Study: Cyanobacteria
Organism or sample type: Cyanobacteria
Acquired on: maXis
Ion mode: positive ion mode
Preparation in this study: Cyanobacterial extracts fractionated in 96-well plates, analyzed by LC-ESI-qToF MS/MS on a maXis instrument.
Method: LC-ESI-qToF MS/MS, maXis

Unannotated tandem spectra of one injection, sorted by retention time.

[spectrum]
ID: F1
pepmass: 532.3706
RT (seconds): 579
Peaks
191.0001 (I=320)
289.1470 (I=335)
307.1587 (I=389)
329.8862 (I=305)
335.8362 (I=404)
384.3038 (I=396)
404.7310 (I=381)
450.3882 (I=282)
468.0875 (I=389)
471.2527 (I=328)
521.8720 (I=534)
529.3758 (I=244)
530.3931 (I=625)
530.4243 (I=335)
530.5333 (I=999)

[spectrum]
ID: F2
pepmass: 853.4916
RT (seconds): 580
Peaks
211.0376 (I=112)
226.9541 (I=402)
239.2529 (I=130)
292.8530 (I=109)
313.2732 (I=177)
315.1927 (I=293)
316.1985 (I=177)
353.2626 (I=274)
354.2627 (I=105)
371.2212 (I=109)
373.2294 (I=125)
452.2896 (I=114)
494.5587 (I=144)
555.2280 (I=156)
579.2825 (I=158)
580.3088 (I=107)
587.4266 (I=105)
588.4646 (I=184)
609.4498 (I=588)
610.4467 (I=369)
611.4589 (I=332)
612.4716 (I=193)
613.4545 (I=160)
615.2422 (I=144)
627.3264 (I=114)
627.4603 (I=860)
628.4601 (I=711)
629.4675 (I=211)
695.1085 (I=105)
795.4301 (I=167)
796.4402 (I=288)
835.4637 (I=999)
836.4645 (I=483)
837.4821 (I=386)
838.4750 (I=390)
839.4790 (I=202)

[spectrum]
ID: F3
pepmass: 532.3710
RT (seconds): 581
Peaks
226.9474 (I=260)
236.0719 (I=250)
252.2434 (I=303)
306.1511 (I=197)
336.3572 (I=260)
336.7587 (I=229)
395.2354 (I=329)
395.7234 (I=250)
397.1602 (I=244)
402.2881 (I=186)
403.2944 (I=191)
420.7945 (I=202)
467.2390 (I=212)
473.3361 (I=276)
490.9957 (I=191)
495.3039 (I=271)
521.3667 (I=159)
521.8666 (I=234)
522.8761 (I=207)
529.3096 (I=329)
529.8240 (I=494)
529.8757 (I=473)
530.3771 (I=382)
530.4196 (I=202)
530.5300 (I=999)

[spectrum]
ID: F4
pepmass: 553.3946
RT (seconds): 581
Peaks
173.0091 (I=720)
270.2869 (I=573)
358.2681 (I=737)
487.3298 (I=803)
497.2898 (I=655)
509.5474 (I=442)
512.2520 (I=573)
543.8760 (I=606)
548.4983 (I=573)
550.3779 (I=573)
550.4899 (I=655)
550.6260 (I=999)
550.8962 (I=589)
551.2756 (I=557)
551.3586 (I=901)
551.8422 (I=737)

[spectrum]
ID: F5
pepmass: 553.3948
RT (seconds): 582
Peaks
216.9198 (I=552)
226.9538 (I=812)
226.9772 (I=395)
239.2405 (I=437)
267.0579 (I=427)
283.0848 (I=552)
288.9230 (I=479)
289.9013 (I=385)
298.1614 (I=416)
347.2752 (I=364)
352.8929 (I=416)
362.9287 (I=374)
424.3365 (I=437)
465.5242 (I=385)
478.4884 (I=479)
480.8198 (I=468)
505.2057 (I=531)
509.5622 (I=374)
510.8611 (I=406)
511.3875 (I=395)
515.9106 (I=510)
533.4528 (I=427)
542.8924 (I=374)
543.3747 (I=520)
550.3823 (I=427)
550.5270 (I=385)
550.6314 (I=427)
551.1086 (I=343)
551.2679 (I=978)
551.3387 (I=458)
551.4058 (I=458)
551.4425 (I=458)
551.6312 (I=999)
551.8538 (I=489)
551.8885 (I=458)

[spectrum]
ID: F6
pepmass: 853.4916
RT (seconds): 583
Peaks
210.0532 (I=87)
226.9521 (I=219)
275.1601 (I=105)
294.9407 (I=80)
313.2738 (I=115)
315.1931 (I=237)
331.2279 (I=120)
341.0510 (I=190)
353.2135 (I=130)
353.2667 (I=209)
371.2165 (I=120)
389.2329 (I=95)
389.4419 (I=108)
465.2671 (I=80)
523.3951 (I=80)
587.4199 (I=87)
606.4996 (I=98)
609.4495 (I=629)
610.4540 (I=192)
611.4578 (I=188)
612.4749 (I=133)
627.4601 (I=789)
628.4623 (I=217)
629.4642 (I=140)
630.4802 (I=120)
671.4906 (I=80)
755.4244 (I=177)
756.3882 (I=102)
795.4217 (I=113)
796.4368 (I=135)
797.4517 (I=87)
835.4613 (I=999)
836.4673 (I=317)
837.4753 (I=484)
838.4790 (I=165)
851.5799 (I=123)

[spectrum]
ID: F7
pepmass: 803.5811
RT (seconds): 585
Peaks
185.9163 (I=219)
226.9532 (I=373)
227.9495 (I=177)
257.0983 (I=215)
285.2348 (I=196)
316.1785 (I=238)
329.2435 (I=299)
331.7239 (I=247)
343.1346 (I=247)
364.9100 (I=238)
369.1910 (I=238)
391.9350 (I=187)
394.4365 (I=191)
398.8987 (I=191)
429.2445 (I=210)
477.2008 (I=191)
497.3087 (I=271)
498.3119 (I=388)
522.5948 (I=233)
539.2914 (I=187)
547.3259 (I=187)
548.3226 (I=252)
577.4743 (I=205)
624.5150 (I=359)
625.3739 (I=233)
625.4286 (I=201)
625.5184 (I=177)
653.1579 (I=247)
663.4705 (I=182)
709.3657 (I=187)
724.4481 (I=182)
767.3122 (I=257)
799.6304 (I=261)
800.5482 (I=961)
800.7020 (I=177)
801.5486 (I=999)

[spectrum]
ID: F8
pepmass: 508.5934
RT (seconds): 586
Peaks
68.9049 (I=403)
142.9372 (I=351)
186.0735 (I=342)
211.2484 (I=421)
217.9348 (I=403)
219.1231 (I=465)
220.0549 (I=403)
226.9501 (I=684)
254.1427 (I=456)
256.2629 (I=456)
256.2991 (I=999)
270.3225 (I=482)
272.3316 (I=421)
284.2888 (I=342)
306.8927 (I=359)
320.1782 (I=412)
328.0374 (I=395)
336.2545 (I=386)
352.3547 (I=351)
358.2695 (I=421)
370.3118 (I=447)
371.1660 (I=429)
373.2122 (I=640)
373.7121 (I=359)
378.2184 (I=342)
407.1992 (I=447)
426.1373 (I=351)
431.3657 (I=395)
453.7755 (I=386)
462.9686 (I=412)
472.2235 (I=429)
492.5394 (I=359)
506.2478 (I=395)
506.3866 (I=421)

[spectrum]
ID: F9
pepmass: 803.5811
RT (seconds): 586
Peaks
122.9259 (I=290)
158.9635 (I=333)
163.1098 (I=319)
226.9482 (I=468)
227.9613 (I=305)
267.0024 (I=333)
298.0237 (I=283)
313.2849 (I=347)
340.2838 (I=290)
363.2847 (I=283)
401.0672 (I=319)
429.2194 (I=269)
438.7823 (I=368)
460.4119 (I=347)
465.2215 (I=453)
494.5684 (I=269)
497.3040 (I=999)
498.0392 (I=276)
498.3169 (I=354)
523.3168 (I=269)
525.3489 (I=376)
536.8770 (I=297)
547.3223 (I=645)
550.2464 (I=319)
598.7579 (I=347)
624.5099 (I=772)
625.5191 (I=645)
661.8667 (I=290)
667.8387 (I=283)
669.1797 (I=524)
685.3477 (I=305)
758.7943 (I=361)
765.2318 (I=319)
787.2956 (I=276)
800.5424 (I=666)
801.5538 (I=949)

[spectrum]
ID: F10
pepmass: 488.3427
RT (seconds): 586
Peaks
155.1040 (I=832)
158.9638 (I=590)
226.9542 (I=651)
254.1395 (I=666)
305.1488 (I=727)
351.7275 (I=757)
408.8149 (I=999)
428.9639 (I=711)
432.8511 (I=575)
447.2295 (I=666)
447.5283 (I=742)
477.8614 (I=590)
478.3573 (I=802)
481.2819 (I=636)
485.3635 (I=575)
485.8456 (I=590)
486.2623 (I=727)
486.3726 (I=454)

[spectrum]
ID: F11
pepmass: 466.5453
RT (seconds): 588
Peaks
174.0311 (I=384)
179.8485 (I=472)
186.9023 (I=384)
212.2416 (I=483)
224.9461 (I=384)
242.2840 (I=999)
262.2218 (I=428)
292.2264 (I=384)
334.8477 (I=516)
365.3965 (I=428)
378.2145 (I=571)
396.6999 (I=406)
404.1815 (I=417)
404.6536 (I=395)
404.8218 (I=428)
421.2145 (I=483)
429.2607 (I=669)
433.2357 (I=538)
441.9558 (I=384)
448.4380 (I=494)
451.0965 (I=384)
462.7589 (I=483)
463.3107 (I=351)
463.8039 (I=428)
464.1553 (I=483)
464.3011 (I=406)

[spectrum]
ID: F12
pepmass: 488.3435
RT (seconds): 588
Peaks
135.0212 (I=793)
216.9204 (I=507)
218.9229 (I=682)
227.1210 (I=555)
239.1233 (I=745)
244.8993 (I=745)
298.3158 (I=571)
314.2812 (I=793)
336.2509 (I=634)
351.6948 (I=825)
397.3501 (I=682)
476.7746 (I=999)
477.8392 (I=666)
485.3765 (I=555)
486.2185 (I=555)
486.3458 (I=714)
486.5045 (I=507)

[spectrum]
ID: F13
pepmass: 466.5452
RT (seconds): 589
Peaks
147.0802 (I=453)
160.9647 (I=534)
171.1168 (I=697)
187.0277 (I=558)
197.1282 (I=453)
242.2864 (I=999)
244.2990 (I=523)
294.7186 (I=500)
314.3345 (I=430)
320.2072 (I=534)
321.3654 (I=441)
333.2007 (I=418)
346.2231 (I=511)
351.2170 (I=616)
357.0283 (I=720)
373.3550 (I=476)
407.6537 (I=500)
407.7421 (I=476)
410.2611 (I=534)
425.2551 (I=500)
446.3679 (I=511)
457.2798 (I=453)
462.7364 (I=558)
463.4361 (I=534)
464.2846 (I=546)
464.5161 (I=430)
464.9751 (I=894)

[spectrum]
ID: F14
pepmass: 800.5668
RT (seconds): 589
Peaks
149.1336 (I=108)
159.0669 (I=88)
226.9509 (I=82)
229.1650 (I=82)
239.2437 (I=78)
287.1132 (I=86)
313.2726 (I=125)
320.0185 (I=82)
408.6949 (I=95)
416.8690 (I=84)
446.3343 (I=80)
464.3961 (I=101)
465.2155 (I=82)
492.4695 (I=91)
497.3088 (I=999)
498.3072 (I=181)
508.5450 (I=101)
517.3151 (I=97)
544.5352 (I=86)
547.3204 (I=235)
548.3232 (I=99)
558.9442 (I=84)
566.9037 (I=82)
575.2773 (I=84)
576.2847 (I=95)
606.5009 (I=88)
616.7264 (I=95)
619.5214 (I=134)
620.5463 (I=119)
624.5105 (I=136)
625.5243 (I=80)
637.4640 (I=84)
657.4216 (I=82)
691.2267 (I=97)
735.5663 (I=93)
798.6375 (I=99)

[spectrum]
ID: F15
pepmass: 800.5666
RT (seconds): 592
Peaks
93.0703 (I=83)
137.1033 (I=112)
185.0601 (I=100)
203.0572 (I=83)
226.9541 (I=83)
229.2072 (I=112)
233.1765 (I=87)
277.8367 (I=95)
294.7631 (I=91)
297.2724 (I=83)
313.2773 (I=223)
363.2921 (I=380)
379.9275 (I=91)
383.3286 (I=87)
430.8872 (I=87)
456.8290 (I=102)
465.2106 (I=102)
494.5678 (I=87)
497.1435 (I=89)
497.3076 (I=999)
498.3091 (I=276)
504.1735 (I=97)
508.5470 (I=97)
508.9160 (I=83)
524.8300 (I=225)
546.8314 (I=106)
547.3270 (I=398)
548.3369 (I=154)
548.3866 (I=108)
595.7781 (I=118)
617.2702 (I=93)
619.5342 (I=160)
624.5246 (I=134)
635.4863 (I=83)
641.4883 (I=100)
759.4371 (I=87)

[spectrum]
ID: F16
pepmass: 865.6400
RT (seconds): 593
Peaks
158.9625 (I=290)
159.0019 (I=321)
181.9660 (I=321)
184.9007 (I=333)
226.9537 (I=302)
230.9338 (I=271)
259.2041 (I=271)
292.2613 (I=271)
314.2856 (I=265)
346.1459 (I=284)
373.2386 (I=518)
389.2382 (I=512)
416.2523 (I=265)
439.1547 (I=284)
471.1292 (I=426)
474.9876 (I=271)
501.4168 (I=308)
543.1578 (I=321)
583.2493 (I=284)
592.8160 (I=481)
611.4653 (I=493)
614.7424 (I=271)
627.4598 (I=604)
642.2667 (I=352)
697.2957 (I=284)
715.3790 (I=395)
728.7897 (I=271)
740.3294 (I=401)
755.3583 (I=333)
759.5258 (I=296)
777.6522 (I=370)
801.5034 (I=271)
803.5739 (I=444)
834.5322 (I=321)
837.4779 (I=999)
853.4746 (I=321)

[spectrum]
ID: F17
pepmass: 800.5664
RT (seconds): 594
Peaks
101.0232 (I=68)
127.1536 (I=53)
135.1187 (I=58)
179.1532 (I=68)
188.0362 (I=66)
190.1760 (I=68)
201.0817 (I=75)
226.9510 (I=90)
240.2394 (I=61)
241.0695 (I=60)
243.0818 (I=52)
293.2043 (I=56)
313.2769 (I=147)
329.2432 (I=62)
363.2878 (I=209)
367.2941 (I=52)
379.2689 (I=53)
397.2243 (I=56)
397.2639 (I=58)
466.8957 (I=55)
497.3098 (I=999)
498.3127 (I=226)
506.2135 (I=62)
525.3560 (I=66)
547.3228 (I=122)
547.3720 (I=84)
548.3210 (I=155)
549.3319 (I=78)
620.6273 (I=55)
624.5240 (I=94)
641.4965 (I=99)
660.8043 (I=74)
672.4147 (I=55)
684.4437 (I=52)
712.6302 (I=55)
800.5545 (I=266)

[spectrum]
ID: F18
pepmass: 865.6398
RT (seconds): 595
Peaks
233.1222 (I=231)
242.9950 (I=323)
249.9013 (I=300)
254.8736 (I=237)
270.9837 (I=248)
281.1436 (I=243)
320.8696 (I=248)
331.1885 (I=231)
347.2241 (I=433)
367.1798 (I=266)
387.0336 (I=549)
389.2775 (I=272)
416.8859 (I=260)
418.2318 (I=231)
430.8465 (I=312)
430.9184 (I=248)
444.1098 (I=260)
459.0635 (I=243)
472.1515 (I=254)
494.5788 (I=254)
501.9695 (I=266)
543.1486 (I=231)
599.4475 (I=254)
611.4682 (I=999)
655.2785 (I=514)
683.2958 (I=399)
697.7772 (I=248)
726.3469 (I=277)
727.5272 (I=248)
767.3679 (I=399)
803.5599 (I=451)
804.5823 (I=283)
811.7719 (I=243)
825.5464 (I=358)
837.4745 (I=704)
863.4854 (I=237)

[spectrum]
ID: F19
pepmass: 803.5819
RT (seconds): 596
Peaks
123.1205 (I=78)
145.0484 (I=73)
226.9538 (I=64)
239.2348 (I=124)
295.1872 (I=73)
313.2751 (I=215)
315.1045 (I=70)
363.2873 (I=90)
375.0107 (I=73)
385.1858 (I=100)
385.2327 (I=67)
411.3749 (I=65)
495.5705 (I=81)
497.3081 (I=999)
498.3087 (I=225)
499.3199 (I=120)
500.3481 (I=112)
504.4379 (I=64)
507.3424 (I=65)
508.5508 (I=98)
547.3256 (I=475)
548.3332 (I=209)
549.3316 (I=95)
569.3274 (I=83)
590.3807 (I=78)
621.5497 (I=67)
672.4113 (I=83)
737.4737 (I=71)
767.0076 (I=78)
790.5115 (I=83)
798.7513 (I=88)
799.6317 (I=118)
800.5518 (I=135)
800.6281 (I=74)
800.8558 (I=83)
801.5585 (I=151)

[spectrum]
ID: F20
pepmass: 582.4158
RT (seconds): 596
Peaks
107.9685 (I=134)
133.9877 (I=92)
163.1510 (I=81)
168.0698 (I=73)
191.1761 (I=104)
219.1798 (I=75)
240.9058 (I=81)
241.2704 (I=75)
284.2919 (I=88)
292.2443 (I=92)
296.2617 (I=102)
308.8904 (I=56)
444.8649 (I=81)
482.5633 (I=92)
487.3263 (I=77)
541.1101 (I=75)
543.1393 (I=102)
553.3845 (I=75)
579.3524 (I=50)
579.5096 (I=75)
580.6010 (I=92)
580.6520 (I=102)
582.4070 (I=999)

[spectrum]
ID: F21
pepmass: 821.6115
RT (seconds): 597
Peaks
134.0983 (I=400)
147.0514 (I=381)
175.1227 (I=409)
177.1137 (I=362)
226.9478 (I=419)
266.2527 (I=371)
290.1222 (I=390)
317.1317 (I=514)
325.2406 (I=571)
329.2432 (I=362)
343.9209 (I=457)
361.8727 (I=457)
415.1327 (I=381)
479.1774 (I=447)
480.5561 (I=324)
529.8661 (I=343)
533.2012 (I=485)
600.4944 (I=447)
603.2036 (I=381)
634.3290 (I=390)
642.5693 (I=362)
687.8159 (I=362)
751.5278 (I=999)
751.6226 (I=371)
752.5427 (I=228)
752.5845 (I=381)
753.5325 (I=343)
775.2571 (I=428)
817.6296 (I=381)
819.5377 (I=371)
820.0984 (I=447)

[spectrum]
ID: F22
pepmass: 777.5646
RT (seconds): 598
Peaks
95.0289 (I=133)
95.0851 (I=284)
109.1021 (I=130)
119.1260 (I=136)
201.0728 (I=133)
207.1733 (I=126)
226.9531 (I=179)
245.2266 (I=136)
257.2739 (I=139)
270.9742 (I=126)
282.2772 (I=160)
289.2615 (I=142)
301.2271 (I=213)
313.2724 (I=324)
314.2779 (I=277)
319.1539 (I=133)
358.7973 (I=139)
362.9292 (I=136)
365.2675 (I=136)
447.3056 (I=145)
497.3096 (I=999)
498.3088 (I=296)
499.3096 (I=133)
519.3239 (I=148)
520.5262 (I=163)
521.3099 (I=610)
522.3111 (I=136)
554.2729 (I=139)
602.5320 (I=200)
603.5262 (I=200)
634.1372 (I=136)
658.1255 (I=136)
719.0011 (I=139)
774.8781 (I=142)
775.6710 (I=133)
775.8649 (I=163)

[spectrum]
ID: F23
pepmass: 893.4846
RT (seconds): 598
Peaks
70.0110 (I=233)
161.0530 (I=165)
168.9554 (I=165)
190.0082 (I=168)
226.9528 (I=391)
270.9843 (I=340)
301.2098 (I=168)
329.0236 (I=306)
420.8759 (I=165)
501.1129 (I=172)
503.1014 (I=168)
511.1093 (I=196)
529.1440 (I=182)
580.2846 (I=168)
583.2496 (I=519)
584.2599 (I=326)
611.2139 (I=165)
619.2030 (I=192)
669.2438 (I=165)
711.3328 (I=251)
725.3542 (I=254)
751.3652 (I=168)
765.3871 (I=203)
767.3592 (I=999)
768.3594 (I=597)
769.3639 (I=227)
771.3931 (I=165)
806.4045 (I=165)
807.3934 (I=470)
808.4013 (I=223)
822.5952 (I=165)
823.5894 (I=185)
848.4263 (I=182)
875.4504 (I=254)
876.4552 (I=336)
891.6462 (I=330)

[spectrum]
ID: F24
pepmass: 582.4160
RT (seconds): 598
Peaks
98.1104 (I=813)
158.1121 (I=643)
214.1563 (I=999)
226.9532 (I=762)
272.2071 (I=661)
278.1815 (I=610)
308.8936 (I=864)
311.2937 (I=661)
313.2874 (I=796)
327.1913 (I=661)
421.0270 (I=661)
444.8683 (I=695)
446.8766 (I=542)
539.8322 (I=643)
547.8271 (I=965)
555.5667 (I=813)
559.8663 (I=898)
567.5715 (I=796)
579.9086 (I=457)
580.3366 (I=559)
580.5914 (I=881)

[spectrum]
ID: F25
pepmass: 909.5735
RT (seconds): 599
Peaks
163.0614 (I=93)
226.9491 (I=530)
288.9226 (I=83)
311.3003 (I=83)
322.3072 (I=91)
335.2627 (I=97)
347.0891 (I=140)
362.9291 (I=134)
401.1547 (I=95)
404.1292 (I=114)
405.1378 (I=132)
416.0560 (I=85)
430.9234 (I=99)
433.0533 (I=89)
469.2772 (I=183)
512.1924 (I=83)
515.5167 (I=91)
563.4730 (I=91)
588.3546 (I=83)
631.3276 (I=999)
632.3317 (I=199)
634.8718 (I=142)
681.3431 (I=556)
682.3431 (I=128)
683.3397 (I=132)
702.8588 (I=132)
747.5016 (I=227)
748.4962 (I=138)
776.8008 (I=95)
777.5408 (I=158)
778.5558 (I=83)
779.0651 (I=83)
838.8286 (I=91)
839.8629 (I=85)
906.4257 (I=87)
906.6012 (I=97)

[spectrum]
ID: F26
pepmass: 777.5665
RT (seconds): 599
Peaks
84.8851 (I=286)
97.0998 (I=168)
109.0999 (I=161)
123.1179 (I=157)
146.1042 (I=172)
156.1862 (I=153)
173.0821 (I=172)
185.0976 (I=157)
227.2048 (I=157)
235.1765 (I=168)
239.2383 (I=188)
263.2343 (I=192)
270.9836 (I=176)
285.0731 (I=184)
288.3615 (I=188)
300.2842 (I=168)
313.2774 (I=172)
336.9443 (I=208)
363.2933 (I=451)
371.8141 (I=165)
433.3349 (I=176)
497.3058 (I=999)
497.3998 (I=161)
498.3042 (I=419)
512.2105 (I=223)
519.4410 (I=157)
521.2991 (I=298)
521.3470 (I=157)
566.5255 (I=161)
580.8399 (I=176)
585.5538 (I=157)
601.5407 (I=325)
605.6327 (I=161)
611.8965 (I=161)
716.3881 (I=172)
763.5823 (I=247)

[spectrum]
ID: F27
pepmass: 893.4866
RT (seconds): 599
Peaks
198.9676 (I=219)
269.9757 (I=197)
270.9849 (I=549)
286.9771 (I=197)
329.0291 (I=261)
355.1826 (I=184)
363.2542 (I=210)
385.1532 (I=197)
387.0316 (I=201)
389.4449 (I=219)
401.0481 (I=459)
407.2794 (I=193)
453.0169 (I=184)
459.0503 (I=249)
525.1525 (I=210)
583.2497 (I=999)
586.2635 (I=253)
627.4498 (I=193)
637.2216 (I=232)
656.2792 (I=197)
669.2931 (I=287)
689.7613 (I=193)
697.3184 (I=240)
711.3432 (I=214)
766.3731 (I=210)
767.3590 (I=960)
768.3681 (I=193)
769.3633 (I=334)
796.4091 (I=223)
805.4230 (I=266)
807.3889 (I=420)
808.3895 (I=283)
835.4133 (I=476)
847.3099 (I=193)
847.4225 (I=544)
875.4570 (I=403)

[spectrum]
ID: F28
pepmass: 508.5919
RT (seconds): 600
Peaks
97.0294 (I=342)
166.0890 (I=533)
241.2852 (I=447)
255.2924 (I=457)
256.2612 (I=733)
256.2981 (I=999)
257.2674 (I=342)
270.3128 (I=619)
275.0805 (I=504)
276.0648 (I=466)
284.2913 (I=371)
291.9205 (I=438)
296.6754 (I=342)
306.9000 (I=438)
320.8719 (I=361)
323.2191 (I=380)
341.2206 (I=418)
343.1345 (I=352)
353.2968 (I=342)
371.1509 (I=371)
373.1844 (I=533)
399.2563 (I=342)
424.9062 (I=399)
430.9032 (I=533)
439.1569 (I=704)
440.2175 (I=485)
441.1615 (I=380)
444.3309 (I=466)
448.7964 (I=342)
459.2856 (I=457)
489.4577 (I=495)
492.5440 (I=457)
498.0129 (I=637)
505.2278 (I=409)
506.5725 (I=399)

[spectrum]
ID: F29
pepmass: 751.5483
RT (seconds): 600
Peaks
128.0481 (I=238)
148.1243 (I=274)
171.0620 (I=284)
181.0541 (I=223)
215.1824 (I=223)
226.9475 (I=238)
228.1327 (I=223)
239.2311 (I=248)
247.1434 (I=314)
259.0833 (I=223)
260.2087 (I=233)
282.2751 (I=299)
313.2761 (I=573)
333.2440 (I=274)
337.2661 (I=238)
340.2949 (I=254)
355.9459 (I=248)
409.3263 (I=243)
447.9243 (I=238)
469.2793 (I=441)
480.9156 (I=248)
494.5642 (I=385)
522.6058 (I=279)
587.6942 (I=274)
589.4763 (I=269)
616.7505 (I=228)
698.4957 (I=238)
709.3760 (I=999)
710.3719 (I=482)
711.3900 (I=279)
712.3810 (I=340)
730.5607 (I=238)
747.4097 (I=233)
747.8439 (I=238)
748.5239 (I=243)
748.6693 (I=243)

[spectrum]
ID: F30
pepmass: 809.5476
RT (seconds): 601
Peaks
167.1343 (I=104)
185.0410 (I=111)
196.9577 (I=109)
203.0583 (I=156)
216.9256 (I=111)
226.9537 (I=176)
252.8788 (I=96)
287.1938 (I=100)
406.9746 (I=109)
442.3074 (I=109)
465.2132 (I=100)
497.3043 (I=381)
498.3210 (I=190)
549.3696 (I=106)
569.3256 (I=201)
571.3190 (I=121)
611.3811 (I=201)
625.3822 (I=143)
639.4018 (I=117)
679.4344 (I=123)
679.4780 (I=203)
680.4362 (I=129)
681.4163 (I=543)
682.4215 (I=217)
683.4339 (I=141)
721.4491 (I=135)
722.4456 (I=160)
758.8934 (I=102)
760.4948 (I=102)
761.4760 (I=483)
762.4937 (I=360)
763.4893 (I=143)
797.0181 (I=102)
805.5703 (I=393)
806.5626 (I=160)
807.5209 (I=999)

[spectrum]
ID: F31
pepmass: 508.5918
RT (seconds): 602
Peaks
71.9523 (I=317)
226.9533 (I=475)
256.2667 (I=999)
257.2767 (I=269)
258.0053 (I=303)
270.3163 (I=427)
271.3183 (I=269)
282.3254 (I=282)
284.3014 (I=282)
284.3450 (I=276)
294.9542 (I=324)
306.8953 (I=248)
312.3303 (I=317)
326.3498 (I=269)
360.8842 (I=269)
371.1633 (I=241)
372.1660 (I=227)
413.2610 (I=255)
418.6705 (I=393)
439.1553 (I=262)
451.8115 (I=269)
464.5074 (I=255)
465.9366 (I=276)
466.2545 (I=276)
474.8004 (I=276)
475.3208 (I=282)
492.5503 (I=282)
505.2461 (I=296)
505.3847 (I=592)
506.3380 (I=289)
506.5715 (I=654)

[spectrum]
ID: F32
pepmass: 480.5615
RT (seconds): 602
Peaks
226.9533 (I=493)
254.2826 (I=999)
255.2831 (I=493)
256.2950 (I=520)
282.3221 (I=575)
288.9197 (I=506)
302.3714 (I=534)
334.0184 (I=821)
351.1535 (I=616)
413.2710 (I=424)
415.0103 (I=684)
439.1247 (I=493)
445.8971 (I=616)
477.3213 (I=684)
478.5382 (I=506)

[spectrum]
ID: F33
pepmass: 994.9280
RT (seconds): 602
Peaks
226.9490 (I=54)
417.2570 (I=44)
473.3200 (I=96)
518.3734 (I=52)
519.3719 (I=57)
522.5971 (I=999)
523.6013 (I=429)
524.6023 (I=146)

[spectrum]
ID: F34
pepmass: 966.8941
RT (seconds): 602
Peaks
226.9519 (I=42)
494.5655 (I=864)
495.3004 (I=999)
495.5692 (I=327)
496.3045 (I=412)
496.3541 (I=51)
496.5697 (I=128)
497.3069 (I=58)
803.5745 (I=41)

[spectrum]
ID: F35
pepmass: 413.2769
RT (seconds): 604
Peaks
109.1019 (I=986)
127.1176 (I=772)
220.9357 (I=586)
244.9931 (I=586)
267.2793 (I=573)
273.1635 (I=480)
297.2759 (I=546)
301.1549 (I=506)
301.2170 (I=506)
302.1483 (I=559)
315.1748 (I=546)
332.2971 (I=586)
341.2137 (I=506)
370.3278 (I=493)
371.1625 (I=906)
393.3776 (I=666)
404.2141 (I=519)
410.2774 (I=559)
410.4289 (I=546)
410.4701 (I=839)
411.3038 (I=440)
411.3426 (I=373)
411.4798 (I=999)

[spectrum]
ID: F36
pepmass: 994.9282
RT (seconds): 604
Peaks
158.9675 (I=51)
174.9487 (I=56)
226.9501 (I=42)
255.2165 (I=44)
265.9667 (I=42)
336.9305 (I=40)
424.9068 (I=41)
518.3704 (I=64)
521.5826 (I=49)
522.5962 (I=999)
523.6005 (I=400)
524.5156 (I=47)
524.6075 (I=115)
687.3716 (I=40)
804.5812 (I=48)
908.6730 (I=40)
991.6383 (I=43)
992.7916 (I=52)

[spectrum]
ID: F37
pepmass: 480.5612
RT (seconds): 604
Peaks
213.0224 (I=419)
226.9535 (I=548)
228.2653 (I=387)
234.0677 (I=387)
242.2911 (I=516)
242.9202 (I=462)
254.2828 (I=376)
256.2988 (I=419)
258.2868 (I=516)
308.2542 (I=999)
310.3503 (I=398)
343.1571 (I=591)
366.9087 (I=376)
385.6619 (I=559)
411.1161 (I=537)
413.2607 (I=290)
414.2704 (I=956)
434.3223 (I=408)
445.3009 (I=494)
446.0949 (I=387)
450.2525 (I=398)
458.2634 (I=494)
474.2173 (I=376)
477.2448 (I=516)
478.5323 (I=387)

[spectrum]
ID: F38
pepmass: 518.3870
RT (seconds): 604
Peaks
111.0458 (I=144)
187.1203 (I=115)
221.1132 (I=110)
242.9605 (I=153)
243.9431 (I=92)
249.0652 (I=107)
250.0645 (I=104)
270.3138 (I=228)
277.2401 (I=104)
305.1276 (I=101)
306.1376 (I=113)
361.1973 (I=286)
362.1919 (I=124)
381.3056 (I=113)
392.7237 (I=113)
416.2996 (I=107)
417.2759 (I=127)
418.2545 (I=165)
441.1579 (I=127)
448.2661 (I=127)
451.3760 (I=999)
452.3808 (I=162)
453.3839 (I=107)
473.3159 (I=754)
474.3269 (I=153)
476.3367 (I=104)
476.8450 (I=124)
507.1983 (I=144)
515.3585 (I=144)
516.3619 (I=98)
518.3804 (I=283)

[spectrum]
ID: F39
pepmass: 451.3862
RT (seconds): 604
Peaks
127.0032 (I=515)
274.9423 (I=400)
296.0455 (I=547)
301.1790 (I=389)
314.9664 (I=452)
413.2694 (I=999)
432.0445 (I=442)
448.1902 (I=599)
449.2946 (I=368)

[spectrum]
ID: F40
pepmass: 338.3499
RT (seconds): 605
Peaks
97.1028 (I=206)
111.0855 (I=202)
111.1107 (I=223)
112.1239 (I=236)
114.0643 (I=150)
121.0995 (I=167)
124.0869 (I=202)
125.1331 (I=506)
127.8791 (I=180)
141.1658 (I=172)
171.1922 (I=180)
178.1661 (I=167)
198.1911 (I=210)
223.2097 (I=206)
226.2127 (I=180)
237.1123 (I=180)
237.2134 (I=189)
246.9088 (I=227)
251.2379 (I=197)
252.7364 (I=159)
255.2924 (I=223)
262.2767 (I=274)
265.1687 (I=180)
267.2882 (I=142)
283.2889 (I=150)
283.7647 (I=249)
296.2910 (I=146)
296.3306 (I=137)
298.3148 (I=313)
303.3096 (I=592)
321.3145 (I=999)
322.3120 (I=527)
326.2597 (I=180)
